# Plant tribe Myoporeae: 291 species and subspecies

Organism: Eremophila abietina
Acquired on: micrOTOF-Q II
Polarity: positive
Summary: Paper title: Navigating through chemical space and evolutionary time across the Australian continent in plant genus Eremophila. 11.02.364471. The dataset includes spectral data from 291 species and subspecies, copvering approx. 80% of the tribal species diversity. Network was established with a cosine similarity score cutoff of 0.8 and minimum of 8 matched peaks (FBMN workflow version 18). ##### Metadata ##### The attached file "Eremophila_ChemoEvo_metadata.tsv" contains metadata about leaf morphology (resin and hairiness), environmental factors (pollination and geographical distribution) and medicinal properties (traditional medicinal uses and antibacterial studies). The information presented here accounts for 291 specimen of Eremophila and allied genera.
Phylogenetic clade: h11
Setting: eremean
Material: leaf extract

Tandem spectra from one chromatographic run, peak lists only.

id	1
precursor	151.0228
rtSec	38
M/Z;rel_int
66.019;289
68.014;47
68.982;999
69.982;138
70.981;91
82.014;226
84.011;41
86.993;332
87.993;54
88.990;61
96.991;81
98.963;56
100.026;68
105.008;46
106.981;45
110.010;851
111.011;64
112.006;70
128.018;372
129.018;100
130.016;49
146.029;72

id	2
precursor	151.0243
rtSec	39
M/Z;rel_int
66.019;315
68.982;999
69.983;137
70.979;143
82.014;340
86.993;283
96.988;134
100.027;60
110.009;567
111.010;89
112.009;74
128.019;309
130.013;48

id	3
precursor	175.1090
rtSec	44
M/Z;rel_int
60.053;110
70.064;999
81.036;49
116.072;89
130.097;111

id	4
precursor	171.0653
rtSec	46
M/Z;rel_int
68.049;49
84.959;52
88.951;41
95.059;427
96.068;999
97.077;141
98.972;42
125.071;421
153.069;85

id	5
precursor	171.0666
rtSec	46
M/Z;rel_int
68.049;47
81.048;43
95.060;304
96.068;999
97.075;181
125.070;409

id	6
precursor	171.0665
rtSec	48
M/Z;rel_int
95.061;431
96.069;999
97.075;154
125.070;424

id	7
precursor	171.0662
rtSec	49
M/Z;rel_int
95.060;361
96.068;999
97.076;206
125.070;465

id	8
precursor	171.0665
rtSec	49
M/Z;rel_int
81.048;50
95.061;291
96.069;999
97.076;201
125.071;417

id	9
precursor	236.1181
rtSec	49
M/Z;rel_int
87.044;486
88.045;40
117.056;52
132.081;363
133.080;69
150.091;999
151.094;133
218.114;61

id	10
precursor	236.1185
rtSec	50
M/Z;rel_int
87.044;713
117.054;69
119.073;41
132.081;455
133.083;57
150.092;999
151.095;115
218.165;47
220.098;50

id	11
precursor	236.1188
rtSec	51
M/Z;rel_int
87.043;518
132.080;457
135.081;44
150.090;999
151.093;161
218.117;64

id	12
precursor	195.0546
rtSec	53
M/Z;rel_int
77.039;452
78.043;50
79.055;121
81.034;57
81.070;134
91.055;448
93.070;419
95.048;88
103.054;270
105.050;49
105.071;63
121.065;999
122.069;64
131.049;61
149.060;185

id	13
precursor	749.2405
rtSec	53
M/Z;rel_int
149.059;77
167.073;48
177.055;116
195.065;999
196.069;101
213.076;858
214.080;87
215.091;77
357.117;42

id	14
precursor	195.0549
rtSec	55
M/Z;rel_int
77.038;457
79.054;132
81.033;127
81.068;186
91.055;420
92.058;60
93.070;470
95.050;49
103.054;247
104.059;41
105.044;116
105.068;116
121.065;999
122.068;62
131.047;58
149.059;188

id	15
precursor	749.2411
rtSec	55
M/Z;rel_int
149.061;71
167.071;55
177.054;106
195.065;999
196.068;102
213.076;842
214.081;63
215.091;54

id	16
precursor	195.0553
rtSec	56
M/Z;rel_int
77.038;346
79.052;97
81.034;103
81.071;102
91.056;418
93.070;312
95.048;72
103.055;166
105.045;68
105.067;89
107.052;41
121.064;999
122.069;56
131.051;72
149.061;208
177.052;49

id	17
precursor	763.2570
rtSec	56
M/Z;rel_int
149.061;100
163.061;49
177.056;119
181.083;59
195.066;422
196.069;58
209.081;665
210.087;53
213.077;331
214.082;44
227.091;999
228.095;97

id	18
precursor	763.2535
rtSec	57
M/Z;rel_int
149.060;115
177.054;99
181.083;60
191.070;53
195.065;420
196.068;42
209.082;659
210.085;88
213.074;376
227.092;999
228.095;107

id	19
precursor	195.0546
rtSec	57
M/Z;rel_int
77.039;504
79.053;119
81.034;78
81.070;151
91.054;560
93.070;538
95.050;137
103.055;280
105.069;102
107.048;71
121.065;999
131.049;91
149.058;260

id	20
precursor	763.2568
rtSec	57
M/Z;rel_int
149.060;87
163.059;50
177.055;113
181.083;62
195.066;379
209.082;631
210.081;74
213.076;378
227.091;999
228.096;107

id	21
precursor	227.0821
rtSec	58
M/Z;rel_int
53.064;40
77.037;126
79.056;58
81.069;103
85.066;49
91.055;244
93.071;215
94.071;65
103.054;230
105.068;52
107.047;91
109.062;80
119.050;51
121.065;999
131.047;125
147.044;49
149.062;315
159.041;66
177.053;43

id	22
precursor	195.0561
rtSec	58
M/Z;rel_int
77.038;383
79.055;149
81.033;94
81.070;150
91.055;535
93.071;469
94.072;62
95.048;69
103.055;225
104.058;45
105.069;89
107.052;59
119.047;42
121.065;999
122.071;76
131.049;108
149.060;220

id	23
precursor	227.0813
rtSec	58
M/Z;rel_int
77.038;248
79.054;85
81.032;99
81.069;96
91.055;299
93.073;210
98.972;45
103.054;162
105.070;49
119.048;57
120.055;54
121.065;999
122.067;73
131.047;155
149.060;530
150.063;69
159.042;60
177.055;40

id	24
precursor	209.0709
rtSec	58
M/Z;rel_int
71.011;57
77.038;500
79.051;109
80.060;57
81.032;69
81.069;74
91.055;321
93.070;498
103.054;300
105.059;54
109.068;61
119.049;46
121.065;999
122.066;62
123.081;64
131.047;245
135.079;66
147.041;60
147.073;49
149.058;552
149.100;63
177.042;60

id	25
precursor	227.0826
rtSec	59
M/Z;rel_int
77.039;148
79.055;62
81.070;106
91.055;256
93.071;251
103.053;184
121.065;999
122.067;81
131.049;93
149.059;423
150.063;44
159.047;67

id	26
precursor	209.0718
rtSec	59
M/Z;rel_int
77.039;259
79.052;132
81.033;41
81.070;67
91.053;384
93.069;396
103.055;260
104.057;61
105.043;72
105.068;88
107.049;122
121.065;999
122.065;85
131.051;133
149.061;362
159.043;60

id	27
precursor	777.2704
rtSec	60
M/Z;rel_int
149.058;63
177.055;88
209.081;644
210.085;70
227.091;999
228.095;122

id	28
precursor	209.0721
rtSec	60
M/Z;rel_int
77.039;336
79.054;135
81.032;50
81.071;120
91.054;362
93.070;444
94.074;64
103.055;243
105.049;41
107.058;58
119.057;41
121.065;999
122.067;63
131.049;95
149.061;273

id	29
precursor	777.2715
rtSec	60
M/Z;rel_int
149.065;41
177.059;50
181.083;57
209.080;702
210.085;82
227.092;999
228.094;134

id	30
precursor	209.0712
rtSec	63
M/Z;rel_int
77.039;403
78.050;60
79.055;144
81.069;83
82.087;51
91.054;477
92.060;48
93.069;497
94.071;106
95.010;53
103.055;450
104.064;53
105.072;77
107.047;52
107.066;69
121.065;999
122.064;50
131.050;144
147.068;57
149.062;402
159.040;70
177.052;136

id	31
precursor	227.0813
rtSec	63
M/Z;rel_int
77.039;194
79.053;88
81.070;89
91.055;250
92.056;50
93.071;409
103.054;183
105.069;82
107.047;76
121.065;999
122.070;92
131.049;115
149.061;559
150.065;44
159.045;63
177.055;80
191.070;47

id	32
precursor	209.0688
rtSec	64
M/Z;rel_int
65.037;44
77.038;389
79.054;127
81.037;44
81.068;131
91.054;359
92.058;62
93.071;393
94.073;44
95.049;73
103.054;253
105.080;78
120.055;52
121.064;999
122.068;121
123.069;47
131.046;77
135.081;45
149.059;388
150.065;48
159.043;113
175.043;73

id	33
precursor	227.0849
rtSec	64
M/Z;rel_int
77.038;185
79.054;81
81.031;44
81.071;130
91.055;204
93.071;254
95.045;55
103.054;251
105.070;84
107.047;40
119.052;65
121.065;999
122.069;76
131.051;122
149.060;496
150.063;45
159.042;72

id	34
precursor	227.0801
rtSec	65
M/Z;rel_int
77.038;250
79.055;81
81.037;67
81.068;98
91.055;256
93.070;563
103.055;163
105.069;137
107.049;48
119.048;41
121.065;999
122.070;79
131.051;121
149.059;574
150.063;65
151.076;47
177.053;78

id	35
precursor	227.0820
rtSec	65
M/Z;rel_int
77.037;198
78.039;43
79.056;125
81.069;109
91.052;265
93.069;462
103.053;196
104.060;42
107.047;60
121.063;999
122.068;96
131.050;94
149.059;484
150.059;50
177.053;68

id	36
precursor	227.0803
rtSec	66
M/Z;rel_int
77.040;159
79.053;121
81.032;41
81.070;129
91.054;263
93.070;365
103.054;163
105.069;72
107.052;73
121.065;999
122.069;100
131.052;59
149.058;349
159.043;124
177.058;45

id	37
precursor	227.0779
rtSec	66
M/Z;rel_int
77.038;231
79.057;83
81.032;50
81.068;152
91.053;315
92.056;62
93.069;443
94.077;51
103.054;240
105.068;76
107.050;76
121.065;999
122.066;89
131.053;123
135.076;52
147.045;47
149.060;407
150.064;75
159.047;58

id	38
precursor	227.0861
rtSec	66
M/Z;rel_int
77.038;195
79.055;105
81.034;87
81.068;164
91.054;174
92.057;50
93.070;434
103.054;339
105.071;87
107.052;67
119.053;84
121.065;999
122.069;125
131.052;101
149.063;388
150.059;57
159.040;77

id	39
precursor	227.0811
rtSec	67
M/Z;rel_int
77.037;195
79.055;101
81.033;93
81.070;105
91.055;279
93.069;352
103.055;121
105.047;43
105.073;58
107.052;55
119.050;61
121.065;999
122.070;75
131.049;107
135.105;43
149.058;389
159.042;57
177.050;52

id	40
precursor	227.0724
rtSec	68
M/Z;rel_int
77.039;196
79.052;79
81.034;48
81.070;166
91.056;303
93.071;307
103.058;96
107.049;52
119.050;62
121.065;999
122.067;106
131.051;175
132.054;52
149.060;549
149.141;47
150.059;58
159.044;81
177.053;60

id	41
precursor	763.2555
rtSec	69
M/Z;rel_int
149.059;94
177.053;77
181.084;66
191.076;50
195.065;385
209.082;613
210.086;72
213.075;380
227.092;999
228.095;98

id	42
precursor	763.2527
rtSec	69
M/Z;rel_int
149.058;103
177.056;95
181.083;57
191.069;41
195.066;456
209.081;616
210.084;54
213.076;367
227.091;999
228.096;105

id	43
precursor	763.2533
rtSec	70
M/Z;rel_int
149.060;76
163.060;43
177.054;109
181.087;51
191.071;43
195.065;474
196.069;44
209.081;664
210.087;66
213.077;379
214.081;43
227.092;999
228.092;123

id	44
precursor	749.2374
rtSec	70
M/Z;rel_int
149.061;76
167.071;56
177.054;127
195.065;999
196.070;103
213.076;927
214.078;100
325.121;53
357.113;48

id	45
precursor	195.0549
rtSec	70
M/Z;rel_int
77.039;409
79.056;118
81.033;81
81.068;119
82.076;42
91.054;449
92.055;56
93.072;289
95.050;54
103.054;260
105.045;59
105.070;80
121.065;999
122.070;110
131.050;67
149.061;298

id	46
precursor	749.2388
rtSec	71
M/Z;rel_int
149.059;73
167.069;63
177.054;87
195.065;999
196.068;117
213.076;862
214.078;85
357.110;43

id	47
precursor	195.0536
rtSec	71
M/Z;rel_int
77.039;338
79.054;117
81.033;59
81.070;95
91.054;464
92.057;45
93.070;300
95.049;50
103.053;257
105.046;62
105.067;66
107.049;50
109.070;51
121.065;999
122.070;91
131.051;70
149.060;235

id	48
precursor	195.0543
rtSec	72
M/Z;rel_int
53.040;62
65.037;50
71.011;59
77.039;484
78.042;49
79.055;153
81.034;84
81.069;105
91.053;406
92.057;59
93.070;457
95.047;80
103.054;204
104.055;53
105.045;56
105.071;73
121.065;999
122.067;73
131.049;54
149.062;279
159.043;49

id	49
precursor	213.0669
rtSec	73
M/Z;rel_int
77.040;125
79.055;51
81.034;58
81.071;220
91.057;155
93.070;314
94.078;70
98.978;53
103.058;156
111.042;58
121.065;999
122.066;51
133.067;50
149.059;201
159.045;49
177.066;60

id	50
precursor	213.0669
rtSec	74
M/Z;rel_int
77.039;129
78.049;54
81.070;62
91.057;233
93.071;348
95.046;67
103.053;180
105.069;106
107.048;67
121.065;999
122.068;87
123.100;55
131.050;72
149.059;277

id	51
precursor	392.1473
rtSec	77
M/Z;rel_int
85.026;78
103.053;46
121.062;241
131.052;52
145.046;52
149.060;999
150.065;153
151.067;53
167.069;116
177.054;694
179.076;63
187.144;52
195.066;495
196.073;76
213.059;62

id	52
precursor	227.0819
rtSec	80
M/Z;rel_int
71.011;42
77.037;242
79.054;194
81.070;314
91.056;305
92.055;46
93.070;376
94.069;51
103.056;144
105.072;76
119.050;54
121.066;999
122.071;93
131.048;172
133.068;47
149.060;447
150.063;66
150.092;46
159.043;49
177.049;47
191.068;49

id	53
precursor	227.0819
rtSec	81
M/Z;rel_int
77.038;222
79.051;102
81.069;164
91.055;319
93.070;367
103.056;196
107.048;48
121.065;999
122.069;116
131.050;134
148.068;42
149.060;490
150.064;78

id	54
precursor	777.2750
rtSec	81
M/Z;rel_int
149.059;54
181.083;64
209.083;599
210.084;93
227.092;999
228.096;135
371.125;50

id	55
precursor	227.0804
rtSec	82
M/Z;rel_int
77.037;319
79.055;120
81.039;87
81.071;125
91.055;202
93.071;408
94.073;52
103.056;189
105.046;42
105.070;43
107.049;93
109.067;52
121.064;999
122.076;80
131.048;111
133.098;41
149.058;590
150.064;75
159.041;83
177.053;91

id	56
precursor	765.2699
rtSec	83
M/Z;rel_int
149.061;71
177.054;60
179.070;41
191.072;41
195.062;183
197.084;114
209.080;797
210.087;109
213.078;144
215.091;230
227.091;999
228.094;145
229.101;48
325.111;46
359.145;42

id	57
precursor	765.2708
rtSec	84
M/Z;rel_int
149.059;103
177.057;85
181.086;44
191.069;60
195.064;114
197.078;155
209.080;774
210.085;96
213.075;74
215.094;269
227.092;999
228.096;91
229.098;53
359.138;56

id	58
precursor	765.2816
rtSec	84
M/Z;rel_int
149.060;78
177.054;102
181.088;45
195.065;83
197.079;171
209.080;600
210.082;94
211.090;47
213.074;60
215.092;218
216.100;43
227.092;999
228.094;132
359.132;43

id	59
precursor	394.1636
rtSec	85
M/Z;rel_int
81.067;80
97.029;87
121.065;58
133.062;61
135.079;91
145.051;77
149.060;124
151.073;65
161.061;123
162.072;78
167.088;55
179.070;999
180.073;94
195.061;94
197.079;781
215.091;334

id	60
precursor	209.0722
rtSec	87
M/Z;rel_int
67.059;52
77.039;447
79.052;108
81.072;160
84.045;63
91.057;371
93.071;422
103.053;347
103.106;53
105.067;75
109.075;70
121.064;999
122.077;60
131.048;199
149.059;461
150.066;61
159.046;48
191.076;66
